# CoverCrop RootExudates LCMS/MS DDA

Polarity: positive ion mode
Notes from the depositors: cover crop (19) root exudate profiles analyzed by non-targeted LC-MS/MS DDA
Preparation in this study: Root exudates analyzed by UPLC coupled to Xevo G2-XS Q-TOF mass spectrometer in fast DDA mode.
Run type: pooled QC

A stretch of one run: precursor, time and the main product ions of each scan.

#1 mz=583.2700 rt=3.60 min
# m/z;Relative intensity [%]
540.213;100.00
196.119;90.13
399.070;78.65
270.119;75.38
433.052;73.78
130.052;72.11
324.139;72.11
403.171;72.11
330.178;65.58
469.258;65.58
565.237;62.27
528.603;59.01
478.550;57.37
422.166;54.10
468.192;52.43
467.102;49.17
451.783;47.53
310.234;45.90
453.213;45.90
236.070;44.26
363.212;44.26
471.378;44.26
139.008;42.63
417.188;42.63
156.086;40.96
335.177;40.96
436.225;40.96
527.185;40.96
536.119;40.96
355.150;39.33
381.194;39.33
533.175;37.69
84.044;36.06
229.158;36.06
327.186;36.06
379.164;36.06

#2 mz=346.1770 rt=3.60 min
# m/z;Relative intensity [%]
328.211;100.00
284.196;46.24
329.217;26.07
328.192;23.66
264.132;22.99
167.047;21.24
285.203;17.88
299.148;17.60
149.047;15.80
329.193;14.73
162.133;12.60
167.057;10.97
330.059;10.43
113.027;10.13
287.145;9.51
115.059;9.36
124.080;9.20
138.068;9.20
174.142;9.20
264.082;8.75
166.084;8.59
198.109;8.59
301.173;8.44
130.060;8.13
265.125;7.98
262.221;7.82
84.047;7.67
230.193;7.67
268.031;7.67
108.084;7.21
149.037;7.21
302.138;7.21
175.115;7.06
232.106;7.06
228.124;6.75
330.222;6.75

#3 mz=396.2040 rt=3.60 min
# m/z;Relative intensity [%]
154.129;100.00
105.041;93.44
379.163;93.29
319.139;86.88
379.220;86.88
396.201;85.90
271.114;78.98
378.196;78.98
174.150;76.34
279.170;76.34
290.159;72.37
157.105;64.51
314.084;64.51
293.246;61.88
130.051;58.94
136.082;57.90
154.043;57.90
300.209;56.61
195.064;55.27
113.066;53.98
126.080;53.98
184.072;52.63
190.094;52.63
225.137;52.63
142.125;51.32
266.187;51.32
320.194;51.32
144.079;50.00
263.152;50.00
184.110;48.71
112.110;47.39
141.060;47.39
173.108;47.39
252.173;47.39
254.124;44.99
194.039;44.76

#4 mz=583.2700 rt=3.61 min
# m/z;Relative intensity [%]
484.357;100.00
565.292;98.83
473.772;88.64
565.798;55.68
430.106;52.27
386.173;48.85
528.665;48.85
367.150;45.44
270.213;40.91
408.126;40.91
305.169;38.64
575.740;38.64
342.172;36.35
330.142;35.23
523.121;35.23
549.213;35.23
229.159;34.08
280.121;34.08
395.146;34.08
508.675;34.08
521.213;34.08
161.081;32.96
292.175;31.81
378.151;31.81
489.080;31.81
266.128;30.67
316.205;30.67
405.203;30.67
496.244;30.67
265.156;29.55
55.060;28.40
286.150;28.40
371.086;28.40
566.190;28.40
236.061;27.27
307.216;27.27

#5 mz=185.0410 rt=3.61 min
# m/z;Relative intensity [%]
167.061;100.00
140.050;90.97
157.077;14.49
112.084;12.85
130.066;12.34
95.062;10.83
170.086;10.06
138.033;9.75
142.076;9.75
104.027;8.67
143.079;7.59
84.045;7.43
130.029;7.43
115.055;6.96
168.064;6.66
157.088;6.54
113.040;6.19
144.083;6.04
55.058;5.42
113.992;5.26
101.057;5.11
104.058;5.11
91.057;4.95
168.052;4.95
112.013;4.64
130.059;4.53
79.052;4.49
141.056;4.33
108.083;4.18
168.075;3.71
169.171;3.71
93.088;3.41
127.017;3.41
91.052;3.25
127.049;3.25
144.042;3.25

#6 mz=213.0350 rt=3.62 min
# m/z;Relative intensity [%]
167.061;100.00
140.049;18.29
195.095;16.17
168.062;6.71
196.095;2.17
141.057;2.11

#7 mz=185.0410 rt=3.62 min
# m/z;Relative intensity [%]
167.063;100.00
130.069;58.74
140.050;41.41
168.067;24.60
157.091;21.55
115.054;15.44
140.059;14.34
130.087;11.49
157.069;9.79
142.056;9.42
105.077;9.23
141.073;9.23
126.101;8.85
118.069;8.29
131.062;7.91
79.058;7.53
141.085;7.15
156.090;6.21
157.081;5.58
84.047;5.27
129.071;5.08
98.965;4.90
102.031;4.90
158.101;4.52
98.941;4.33
110.035;4.33
130.029;4.28
142.083;3.96
170.097;3.96
84.958;3.77
91.057;3.77
103.048;3.77
113.036;3.77
149.022;3.77
113.042;3.73
100.107;3.58

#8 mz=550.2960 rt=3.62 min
# m/z;Relative intensity [%]
550.293;100.00
356.274;74.52
292.161;68.22
394.250;61.95
274.179;60.15
209.065;49.38
363.182;48.50
376.010;46.70
173.128;44.90
265.117;43.99
339.158;38.97
280.165;38.60
285.131;37.72
366.154;36.80
532.315;36.80
166.059;35.01
390.134;35.01
393.239;35.01
120.085;33.21
116.073;32.31
275.147;30.54
93.076;29.64
245.137;29.64
368.213;29.64
534.211;29.64
286.050;27.84
364.228;27.84
383.180;27.84
215.094;26.04
276.072;25.15
352.011;25.15
364.074;25.15
422.297;25.15
488.168;25.15
504.034;25.15
507.038;25.15

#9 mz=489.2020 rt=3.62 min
# m/z;Relative intensity [%]
427.225;100.00
158.014;86.63
185.076;63.82
305.193;62.85
270.156;60.93
338.241;59.03
112.115;58.07
259.093;57.13
123.077;51.41
192.098;49.52
454.241;48.62
372.678;48.56
317.181;43.80
472.252;43.08
210.092;41.90
220.130;39.98
287.129;38.08
307.072;37.15
218.058;36.18
240.147;35.22
109.070;34.29
146.067;34.29
222.099;34.29
216.060;32.36
390.157;32.36
131.088;31.43
161.105;31.43
171.135;29.52
234.007;28.57
335.105;28.57
260.129;27.62
178.089;26.66
279.133;26.66
303.080;26.66
320.844;25.71
336.046;25.71

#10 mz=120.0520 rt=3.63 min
# m/z;Relative intensity [%]
91.057;100.00
77.044;77.20
77.038;71.73
103.059;64.70
103.052;36.62
92.059;22.34
104.062;15.08
78.041;14.61
65.040;14.23
118.070;12.29
79.055;10.33
80.051;7.82
93.070;5.86
104.047;5.58
105.069;5.58
106.066;5.58
66.040;5.03

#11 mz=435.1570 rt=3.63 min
# m/z;Relative intensity [%]
206.045;100.00
417.342;86.74
187.002;82.35
264.100;77.96
126.058;72.04
86.098;66.17
174.154;66.17
335.040;63.22
418.261;58.83
123.083;54.39
266.197;54.39
179.091;52.96
394.079;52.96
192.097;51.48
230.091;51.48
435.155;49.20
123.050;48.52
216.108;48.52
258.118;48.52
316.173;48.52
372.203;47.04
353.129;45.57
214.110;44.13
237.123;44.13
269.028;44.13
190.092;42.65
239.071;42.65
275.145;42.65
297.144;42.65
262.915;41.17
300.086;41.17
345.136;41.17
376.168;41.17
165.130;39.70
176.074;39.70
263.047;39.70

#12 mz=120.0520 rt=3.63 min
# m/z;Relative intensity [%]
103.056;100.00
91.054;74.85
77.039;74.37
91.058;23.93
77.044;22.84
104.061;12.88
106.069;8.33
78.041;7.39
92.057;7.20
105.062;7.01
93.055;5.49
63.026;5.11
94.059;4.74
79.054;4.54
92.051;4.35
65.040;3.41
105.068;3.41

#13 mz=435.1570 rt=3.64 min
# m/z;Relative intensity [%]
205.096;100.00
151.073;68.62
173.095;53.73
174.158;46.71
217.084;45.27
320.207;45.27
393.181;41.62
313.046;39.42
207.043;38.69
375.203;35.78
135.040;35.04
185.119;35.04
127.038;34.31
146.117;33.58
243.129;32.87
287.151;32.87
347.220;30.67
362.685;30.67
233.135;29.93
354.068;29.20
416.166;28.47
207.122;27.76
118.072;26.29
332.151;25.56
225.063;24.82
337.070;24.82
111.088;24.09
144.103;24.09
214.105;24.09
215.134;24.09
259.057;24.09
350.183;24.09
236.131;22.63
331.143;22.63
110.976;21.90
145.886;21.90

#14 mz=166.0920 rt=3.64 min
# m/z;Relative intensity [%]
84.961;100.00
109.057;51.22
106.070;28.93
91.057;24.98
109.076;14.23
120.075;14.15
80.050;12.93
115.045;11.95
104.057;10.73
137.088;10.49
109.048;10.47
105.069;9.27
83.088;9.03
103.061;8.78
115.053;7.56
111.020;7.32
93.072;6.59
140.064;5.85
75.028;5.61
122.062;5.61
77.038;5.36
121.027;5.36
124.113;5.36
164.067;5.36
80.055;5.12
150.132;5.12
72.936;4.88
104.067;4.88
109.993;4.88
110.053;4.88
85.076;4.64
150.123;4.64
120.085;4.39
121.084;4.39
123.067;4.39
136.101;4.39

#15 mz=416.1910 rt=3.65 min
# m/z;Relative intensity [%]
416.195;100.00
116.108;6.02
240.148;5.20
358.075;4.95
174.149;4.79
115.076;4.62
103.077;4.54
146.083;4.46
117.075;4.29
278.127;4.13
202.148;4.04
296.187;4.04
141.054;3.96
306.140;3.96
174.161;3.88
381.237;3.88
177.096;3.80
202.174;3.80
238.197;3.63
364.205;3.63
241.100;3.47
166.062;3.47
156.139;3.38
217.088;3.22
205.124;3.20
144.075;3.05
346.726;3.05
103.041;2.97
147.086;2.97
307.187;2.97
229.075;2.89
369.168;2.89
373.149;2.89
312.146;2.80
344.076;2.80
372.221;2.80

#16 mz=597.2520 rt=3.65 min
# m/z;Relative intensity [%]
551.298;100.00
199.075;88.87
113.127;82.55
333.205;76.19
351.163;68.24
568.194;66.65
222.117;61.93
579.285;61.93
294.210;53.98
436.062;52.39
482.078;52.39
300.050;50.80
389.108;49.20
341.133;47.61
554.139;47.61
324.053;46.02
515.201;46.02
177.139;44.43
213.120;44.43
409.176;44.43
450.532;44.43
580.406;44.43
247.051;42.87
253.066;42.87
433.320;42.87
448.682;42.87
483.094;42.87
315.199;41.28
477.114;41.28
524.303;41.28
589.165;41.28
112.117;39.69
417.245;39.69
462.218;39.69
505.162;39.69
536.078;39.69

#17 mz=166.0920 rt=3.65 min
# m/z;Relative intensity [%]
84.960;100.00
109.053;41.99
139.056;22.78
77.045;14.10
120.079;13.23
103.052;12.25
104.062;11.71
93.074;10.85
140.053;10.19
80.050;9.76
121.071;9.76
152.060;9.76
79.056;9.55
91.053;9.11
122.060;8.89
149.072;8.25
113.040;7.81
110.059;7.49
123.071;6.51
106.069;5.86
127.057;5.42
151.050;5.42
97.077;5.21
103.060;5.21
81.961;4.99
106.039;4.99
79.039;4.77
105.070;4.77
81.056;4.56
135.076;4.56
150.095;4.34
151.069;4.34
77.036;4.12
81.069;4.12
83.976;4.12
109.094;4.12

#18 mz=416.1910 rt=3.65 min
# m/z;Relative intensity [%]
416.197;100.00
201.130;12.06
123.085;10.92
112.116;10.03
358.243;9.74
183.123;9.59
116.111;9.30
231.094;9.19
145.071;9.01
175.045;7.84
113.054;7.72
177.071;7.70
191.130;7.26
277.103;7.26
322.213;7.12
149.069;6.98
321.080;6.39
135.090;6.10
192.158;6.10
174.102;5.96
399.199;5.71
144.106;5.67
146.117;5.52
224.134;5.52
187.085;5.38
281.147;5.38
179.076;5.23
245.100;5.23
152.076;5.08
157.062;4.79
192.171;4.79
258.190;4.79
300.197;4.79
315.094;4.79
86.097;4.78
127.074;4.65

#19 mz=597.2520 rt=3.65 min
# m/z;Relative intensity [%]
575.307;100.00
348.179;58.12
370.100;27.22
431.094;24.60
335.193;24.08
389.133;23.56
253.011;20.94
301.129;19.90
213.171;18.84
307.017;18.33
523.069;17.80
423.688;17.27
530.163;17.27
584.037;17.27
224.088;16.76
319.128;15.70
579.257;15.70
241.148;15.18
384.203;14.66
580.242;14.66
335.118;13.61
458.978;13.61
460.254;13.61
291.175;13.09
354.183;13.09
416.693;13.09
436.354;13.09
478.261;13.09
160.074;12.57
227.070;12.57
337.186;12.57
340.230;12.57
407.216;12.57
425.104;12.57
513.181;12.57
537.167;12.57

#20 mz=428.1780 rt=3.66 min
# m/z;Relative intensity [%]
184.074;100.00
104.110;45.63
185.075;4.99
411.193;4.87
410.200;4.57
227.135;4.42
322.186;4.39
153.100;3.91
185.081;3.73
156.147;3.49
315.158;3.25
216.078;3.19
280.123;3.19
411.235;3.19
183.157;3.07
327.174;3.07
369.187;3.07
139.113;3.01
245.137;2.95
227.124;2.83
261.104;2.71
295.179;2.71
125.062;2.65
291.082;2.65
340.195;2.59
250.107;2.47
171.101;2.40
278.184;2.40
284.171;2.40
180.068;2.35
369.164;2.35
116.109;2.28
383.179;2.28
411.216;2.17
287.108;2.10
238.044;2.04

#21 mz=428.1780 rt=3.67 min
# m/z;Relative intensity [%]
184.074;100.00
104.112;38.13
104.104;28.96
265.069;22.94
410.201;19.93
184.087;17.30
193.122;12.22
295.164;11.84
411.232;11.28
100.117;9.77
185.179;9.59
262.180;8.83
131.086;8.46
222.149;8.27
98.096;8.08
116.113;8.08
70.070;7.71
151.104;7.71
144.068;7.52
152.065;7.52
410.258;7.52
298.086;7.33
121.105;7.14
141.146;7.14
279.046;7.14
390.205;7.14
173.081;6.95
309.156;6.95
325.215;6.95
135.079;6.77
278.137;6.58
300.199;6.58
265.112;6.39
134.117;6.20
213.023;6.20
246.171;6.20

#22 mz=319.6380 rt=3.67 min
# m/z;Relative intensity [%]
146.061;100.00
238.107;85.69
119.050;84.81
238.144;78.56
110.101;74.07
134.100;72.80
147.112;72.02
238.155;71.83
138.096;64.65
138.088;54.54
146.106;52.98
137.100;51.81
160.111;50.39
219.128;48.00
193.071;45.61
135.065;44.80
84.081;44.02
115.075;43.19
116.113;41.60
131.959;40.80
260.135;39.65
203.103;39.21
279.080;39.21
302.180;39.21
130.085;39.14
108.085;37.60
150.088;37.60
208.100;37.60
232.127;37.60
193.133;36.79
203.133;36.79
146.112;36.25
285.163;36.23
247.145;36.01
259.162;35.21
145.084;34.40

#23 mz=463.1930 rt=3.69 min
# m/z;Relative intensity [%]
421.120;100.00
381.213;59.12
232.067;56.52
244.063;53.91
403.222;49.56
324.054;46.95
323.148;46.09
282.090;45.20
107.056;44.34
419.257;44.34
180.101;39.99
361.123;39.13
206.050;38.24
385.123;37.38
182.121;35.64
216.064;35.64
234.096;34.78
300.186;34.78
403.120;34.78
404.181;33.92
428.270;33.92
319.077;33.03
381.059;33.03
263.061;32.17
297.133;31.31
307.164;30.42
408.218;30.42
214.089;29.56
239.158;29.56
265.033;29.56
445.143;29.56
118.056;28.70
202.122;28.70
312.128;28.70
406.212;28.70
224.056;27.82

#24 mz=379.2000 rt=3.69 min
# m/z;Relative intensity [%]
223.140;100.00
235.148;31.31
179.079;28.30
224.145;22.29
161.108;20.28
138.040;18.04
266.153;17.78
125.058;15.63
320.195;15.02
365.232;14.52
125.068;14.42
316.153;14.03
363.156;14.03
193.145;13.52
221.099;13.52
97.029;13.27
175.122;13.27
139.079;12.77
316.129;12.77
138.060;12.57
84.045;12.52
244.168;12.52
179.090;12.36
113.058;11.77
215.125;11.77
245.130;11.77
276.156;11.77
246.060;11.52
362.141;11.52
167.080;11.51
156.056;11.28
339.131;11.02
196.143;10.77
322.194;10.77
341.121;10.77
151.116;10.27

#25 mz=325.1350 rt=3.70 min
# m/z;Relative intensity [%]
112.114;100.00
123.084;47.94
307.255;45.58
217.153;33.08
265.127;32.40
260.141;31.65
307.229;30.85
94.069;30.70
138.090;30.21
152.107;28.30
169.087;28.30
268.151;28.30
237.131;27.81
249.987;25.90
144.101;24.46
122.076;23.97
148.080;23.97
98.093;23.56
135.088;23.03
220.146;22.53
188.123;22.06
322.179;22.06
100.043;21.58
109.068;21.58
284.156;21.58
307.219;20.14
122.094;19.66
130.011;19.66
166.053;19.66
265.165;19.66
89.060;19.19
146.003;19.19
147.051;19.19
266.166;19.19
123.074;18.71
183.121;18.71

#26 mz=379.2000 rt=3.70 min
# m/z;Relative intensity [%]
223.140;100.00
179.084;77.40
235.148;57.57
320.181;30.96
362.191;29.12
123.086;27.06
379.195;25.55
193.144;22.96
292.069;22.26
203.089;20.56
306.173;20.56
178.123;19.86
211.062;19.53
336.135;19.19
267.165;17.47
344.269;17.47
209.099;16.79
265.110;16.79
123.033;16.44
95.089;16.10
136.118;16.10
174.141;16.10
362.145;16.10
136.064;15.76
200.122;15.76
335.193;15.76
333.080;15.08
320.194;14.83
249.992;14.73
333.219;14.73
95.050;14.05
224.143;14.05
361.208;14.05
289.120;13.70
164.106;13.36
263.103;13.36

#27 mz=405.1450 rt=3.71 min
# m/z;Relative intensity [%]
113.082;100.00
347.163;72.44
365.162;47.13
121.111;45.49
208.139;45.49
187.100;41.35
309.162;38.86
174.152;38.08
370.134;36.38
81.073;35.54
136.060;35.54
155.072;35.54
275.155;34.97
192.086;34.72
275.143;33.94
189.132;33.90
257.799;33.90
291.083;33.90
300.202;33.90
222.115;33.08
156.138;31.42
388.172;30.60
362.144;29.76
171.086;28.94
288.139;27.28
331.129;27.28
164.077;26.46
261.119;25.64
106.078;24.79
179.074;24.79
224.086;24.79
231.113;24.79
331.119;24.79
346.118;23.69
97.062;23.15
176.082;23.15

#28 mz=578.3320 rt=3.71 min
# m/z;Relative intensity [%]
177.105;100.00
495.136;96.16
363.089;89.68
405.144;89.68
111.047;86.38
199.109;84.76
560.255;76.60
475.146;74.99
408.692;71.75
435.159;68.45
475.323;66.83
464.286;61.97
154.132;60.32
411.119;58.70
317.118;57.05
123.071;55.43
140.071;55.43
409.101;55.43
427.222;53.81
443.147;53.81
457.190;50.54
213.050;47.27
282.111;47.27
344.244;47.27
390.145;47.27
187.140;45.65
302.056;45.65
309.080;45.65
344.190;45.65
423.111;45.65
297.961;44.00
360.167;44.00
408.163;44.00
89.058;42.38
120.066;42.38
174.150;42.38

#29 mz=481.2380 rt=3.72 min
# m/z;Relative intensity [%]
438.221;100.00
320.243;63.22
321.139;62.29
464.217;62.29
376.231;52.99
280.141;51.13
180.115;49.26
463.275;48.26
241.091;46.49
407.210;46.49
209.058;45.56
239.128;43.69
421.220;41.83
432.116;41.83
98.071;39.03
338.254;38.13
247.116;35.33
226.147;34.40
267.133;34.40
382.181;34.40
239.100;33.46
464.102;33.46
463.256;32.61
113.023;32.53
135.030;32.53
183.154;32.53
372.172;32.53
118.081;31.61
143.076;31.61
397.177;31.61
438.235;31.60
96.081;30.68
97.035;30.68
435.257;30.68
125.059;29.75
185.065;29.75

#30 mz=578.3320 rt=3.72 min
# m/z;Relative intensity [%]
468.181;100.00
393.111;75.01
278.146;72.63
562.338;64.28
371.225;58.32
499.262;58.32
306.175;52.39
454.104;52.39
270.097;51.19
560.344;51.19
247.130;50.00
352.154;50.00
557.263;48.81
505.317;46.42
560.235;46.42
310.102;44.04
478.162;44.04
363.073;42.84
506.337;42.84
552.294;42.84
165.127;40.46
324.031;40.46
411.229;40.46
464.233;39.27
494.095;39.27
433.119;36.91
100.043;35.72
415.129;35.72
467.483;35.72
174.133;34.53
283.180;34.53
519.347;34.53
535.292;34.53
212.166;33.33
348.196;33.33
425.187;33.33

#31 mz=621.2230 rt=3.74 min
# m/z;Relative intensity [%]
441.177;100.00
443.190;52.97
442.195;20.61
442.166;14.96
502.083;14.23
603.204;12.51
547.282;12.02
205.069;11.78
394.084;10.55
444.188;10.30
507.117;10.06
97.030;9.32
439.190;9.32
517.974;9.32
520.288;9.32
261.095;9.08
270.107;8.83
526.175;8.34
477.168;8.09
363.127;7.85
282.109;7.36
282.150;7.36
499.165;7.36
322.186;6.87
335.146;6.87
342.184;6.87
441.206;6.87
451.127;6.87
375.131;6.63
460.186;6.63
318.126;6.38
383.211;6.38
559.214;6.38
594.179;6.38
510.607;6.13
511.162;6.13

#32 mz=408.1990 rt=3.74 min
# m/z;Relative intensity [%]
390.216;100.00
322.012;95.93
133.069;91.05
251.095;69.16
98.101;68.00
97.073;63.38
248.148;59.93
208.165;56.47
391.191;55.75
355.184;53.02
408.193;51.85
251.114;50.73
224.149;49.56
390.150;47.24
290.186;46.11
346.196;44.95
133.108;43.78
140.069;43.78
155.106;43.78
178.125;42.65
226.962;42.65
295.071;42.65
309.081;41.49
243.084;40.47
290.160;40.15
200.150;38.04
204.145;38.04
236.131;38.04
235.148;35.73
97.082;34.58
213.118;34.58
87.055;33.42
198.039;33.42
322.167;33.42
373.135;33.42
390.203;32.38

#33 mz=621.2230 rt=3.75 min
# m/z;Relative intensity [%]
441.175;100.00
443.189;95.09
443.217;38.71
604.321;18.15
245.095;17.75
605.199;17.35
430.260;16.13
190.126;14.92
441.195;14.53
257.126;14.51
269.165;13.71
291.123;13.31
146.068;12.90
442.192;12.50
253.136;12.10
525.285;11.29
298.149;10.89
347.203;10.89
604.421;10.89
426.292;10.49
287.082;10.08
308.160;10.08
360.197;10.08
489.177;10.08
156.075;9.68
296.143;9.68
354.194;9.68
447.785;9.68
187.144;9.28
309.161;9.28
546.059;9.28
204.107;8.87
302.137;8.87
389.171;8.87
395.162;8.87
445.217;8.87

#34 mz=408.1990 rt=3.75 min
# m/z;Relative intensity [%]
120.085;100.00
385.683;75.73
89.092;72.82
143.111;71.88
205.125;54.85
223.148;51.45
391.176;49.14
373.299;44.67
252.161;43.69
372.231;43.69
390.153;43.69
341.026;40.79
287.133;38.84
334.175;38.84
230.021;37.86
367.157;37.86
391.297;36.89
202.075;35.94
334.217;34.96
336.197;33.98
180.066;33.01
207.070;33.01
210.044;33.01
138.056;32.03
321.079;32.03
373.137;32.03
188.135;30.09
231.077;30.09
238.153;30.09
171.167;29.13
235.149;29.13
136.081;28.15
138.096;28.15
333.196;28.15
209.996;27.19
289.184;27.19

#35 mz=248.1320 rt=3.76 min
# m/z;Relative intensity [%]
164.109;100.00
162.132;16.63
190.124;14.86
83.090;13.17
203.153;13.12
190.133;11.77
122.099;10.39
162.125;9.78
163.102;9.22
188.105;8.58
125.074;8.44
149.081;8.18
156.077;8.06
166.090;8.06
230.200;8.06
94.064;7.92
230.156;7.56
123.066;7.53
133.039;7.53
121.088;7.34
167.082;6.62
232.149;6.11
120.081;5.72
147.102;5.72
133.092;5.50
132.081;5.46
133.099;5.33
108.076;5.20
130.066;5.20
161.048;5.20
165.115;5.07
95.047;4.94
149.105;4.94
120.076;4.91
85.065;4.81
188.935;4.81

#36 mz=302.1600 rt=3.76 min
# m/z;Relative intensity [%]
238.184;100.00
256.190;58.54
286.160;21.29
239.186;21.04
136.079;18.91
284.167;16.70
117.072;16.21
123.043;15.97
136.113;13.55
260.212;13.55
244.136;12.87
229.139;12.82
131.089;12.59
144.066;12.10
256.020;11.61
239.108;11.13
79.054;10.89
152.072;10.89
109.102;10.77
120.079;10.64
202.043;10.64
109.097;10.46
120.020;10.16
145.095;10.16
168.078;10.16
187.045;10.16
204.108;10.16
287.120;10.16
103.060;9.92
161.100;9.44
256.148;9.28
116.108;9.19
163.110;9.19
136.071;9.15
159.085;8.95
175.111;8.95

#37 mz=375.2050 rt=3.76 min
# m/z;Relative intensity [%]
375.200;100.00
233.169;47.49
108.088;40.73
216.140;40.73
86.100;37.12
120.081;34.39
358.179;32.74
134.108;26.16
327.110;25.79
202.131;25.04
128.078;24.53
135.083;23.92
121.068;23.17
269.136;23.17
265.082;20.56
255.141;18.69
147.048;18.31
271.183;18.31
238.136;17.94
121.104;17.57
277.170;17.57
124.080;17.19
316.206;17.19
137.101;16.82
242.133;16.45
252.090;16.45
265.111;16.45
267.101;16.45
294.149;16.07
114.053;15.33
153.084;15.33
192.120;15.33
347.165;14.95
144.141;14.58
259.128;14.58
276.128;14.58

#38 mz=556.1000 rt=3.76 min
# m/z;Relative intensity [%]
512.129;100.00
513.136;27.58
539.264;9.71
219.043;9.48
218.098;8.42
109.104;7.84
276.070;7.25
538.347;6.70
355.254;6.43
222.140;6.20
232.153;6.20
512.207;5.85
291.147;5.26
420.225;5.26
350.186;5.03
148.063;4.80
277.116;4.80
120.081;4.56
398.168;4.56
140.038;3.98
288.193;3.86
468.271;3.86
423.097;3.74
239.070;3.63
331.987;3.63
367.161;3.51
388.156;3.51
511.285;3.51
185.165;3.39
440.288;3.39
145.071;3.28
145.100;3.28
179.106;3.28
315.087;3.28
333.099;3.28
376.190;3.28

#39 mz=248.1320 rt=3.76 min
# m/z;Relative intensity [%]
164.107;100.00
162.130;83.59
164.116;49.80
190.126;36.28
165.112;27.64
160.116;24.27
202.123;21.34
122.097;20.58
157.086;20.45
149.122;18.20
188.149;18.01
109.105;17.97
166.087;17.08
85.066;16.11
146.100;13.93
121.092;13.51
128.060;12.81
133.085;11.46
231.084;11.01
187.024;10.56
147.103;10.11
163.090;9.94
93.068;9.88
120.079;9.88
191.120;9.66
212.056;9.66
148.103;9.44
160.080;9.44
134.069;9.21
108.042;8.98
167.077;8.98
173.114;8.98
131.077;8.76
147.046;8.54
149.084;8.54
120.087;8.31

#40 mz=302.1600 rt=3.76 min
# m/z;Relative intensity [%]
238.184;100.00
256.189;37.82
135.081;20.37
174.094;16.94
108.084;16.28
267.105;13.70
134.073;12.67
132.090;12.49
176.965;11.98
257.200;11.64
256.172;10.46
199.127;10.27
287.145;9.93
137.054;8.90
141.019;8.56
162.095;8.39
170.084;7.87
192.176;7.87
205.125;7.70
285.146;7.70
159.110;7.53
103.055;7.19
179.040;7.19
173.056;7.02
191.062;7.02
239.189;7.02
173.114;6.85
226.088;6.85
77.043;6.68
160.114;6.51
174.129;6.51
116.063;6.16
154.125;5.99
164.116;5.99
289.081;5.99
190.110;5.65
